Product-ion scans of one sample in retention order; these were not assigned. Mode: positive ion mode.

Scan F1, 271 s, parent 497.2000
440.0756 100
441.0030 35
439.1662 25
370.1214 10
371.1281 3
194.9485 3
369.1524 2
195.9898 1
314.0883 1

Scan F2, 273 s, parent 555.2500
492.8687 100
496.1617 36
497.1107 19
495.2195 19
487.3405 7
477.4889 3
543.8132 2
381.8628 2
305.9221 2
384.9327 2
493.7268 2
478.1927 1
321.6631 1
317.1445 1
327.1908 1
463.6997 1
520.1474 1

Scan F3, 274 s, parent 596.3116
495.0038 100
586.9706 33
480.9052 22
502.9885 18
523.9521 16
587.8392 14
578.3604 10
481.7004 10
517.6686 10
533.5707 10
577.6573 9
575.3477 9
534.3188 9
528.7403 9
583.0416 8
541.4932 7
509.5018 7
579.2030 7
546.0187 7
536.8527 6
525.2007 6
561.5283 6

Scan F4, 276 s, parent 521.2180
428.7106 100
502.4553 67
504.2009 45
503.4287 44
458.6974 38
512.7578 34
459.3755 18
473.3915 13
420.0117 12
264.3006 10
405.7559 9
474.5613 9
414.7228 8
461.1700 7
265.2448 6
197.1101 6
463.4491 6
280.3269 6
406.6534 5
491.5933 5
431.3126 5
413.7464 4

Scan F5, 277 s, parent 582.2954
495.1913 100
439.1284 66
195.0419 24
369.1824 19
313.1198 7
283.1095 3
133.0861 2
165.0308 2
181.0260 2
179.0470 2
245.0956 2
383.0693 1
209.0587 1
127.0164 1

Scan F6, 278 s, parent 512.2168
495.0916 100
450.2932 18
465.4186 16
449.3283 9
494.4455 9
469.3943 6
459.0691 5
503.8314 4
462.1252 4
505.9327 3
404.7785 2
341.2080 2
461.1714 2
221.0942 2
184.0188 2
444.2332 2
270.8805 2
357.2001 2
434.2382 1
393.3716 1
367.4484 1
503.1758 1

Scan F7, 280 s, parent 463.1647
407.0162 100
274.9118 14
350.9435 5
383.1269 4
252.9635 2
406.1848 2
189.0076 2
445.2505 2
377.6616 1
245.0846 1

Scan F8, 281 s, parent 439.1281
194.9799 100
383.0077 37
313.1035 28
421.2733 6
422.3234 4
164.9602 4
430.7371 4
245.2028 4
327.1857 3
377.0373 3
259.0386 3
253.0322 3
283.0789 2
409.0487 2
420.3429 2
379.1563 2
254.2126 1
201.1558 1
189.0939 1
297.1484 1

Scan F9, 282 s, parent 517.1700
424.3147 100
455.2885 71
444.1308 21
449.7894 19
450.6553 17
499.3210 15
445.1478 9
423.4517 8
414.9871 7
440.4910 6
508.1183 5
476.7287 5
432.3004 5
310.9589 5
487.2195 5
221.2585 4
316.8546 4
337.2007 4
253.0488 4
457.0912 4
459.1859 4
455.9726 3

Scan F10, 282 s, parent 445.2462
429.0350 100
436.7690 65
117.0461 58
427.2838 45
387.2211 34
428.2106 32
409.3880 26
382.1486 21
386.3376 21
385.3748 17
445.2407 10
404.1390 9
432.2357 8
118.0860 8
399.2801 8
392.9195 7
426.3384 6
312.2042 6
243.1009 5
435.4427 5
340.7389 5
271.7448 4

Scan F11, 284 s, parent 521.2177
503.4299 100
504.3478 68
512.3692 64
502.5338 62
458.7589 39
512.9748 29
422.0706 23
419.8622 20
264.1805 17
482.2719 14
405.9973 14
459.3639 14
433.6555 12
390.7362 12
438.3569 11
393.1730 10
465.9577 10
382.3625 10
467.3873 9
253.0437 9
461.0673 9
510.0294 8

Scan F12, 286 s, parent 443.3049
117.0030 100
385.0669 82
434.1975 27
434.8722 6
425.3587 5
383.4265 4
426.3258 2
407.2616 2
355.2611 2
422.6590 1
424.4318 1
199.1380 1
371.2813 1
393.0674 1
356.3441 1
396.3101 1
123.0672 1

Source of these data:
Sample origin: Homo sapiens
MS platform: LTQ Velos ETD
Study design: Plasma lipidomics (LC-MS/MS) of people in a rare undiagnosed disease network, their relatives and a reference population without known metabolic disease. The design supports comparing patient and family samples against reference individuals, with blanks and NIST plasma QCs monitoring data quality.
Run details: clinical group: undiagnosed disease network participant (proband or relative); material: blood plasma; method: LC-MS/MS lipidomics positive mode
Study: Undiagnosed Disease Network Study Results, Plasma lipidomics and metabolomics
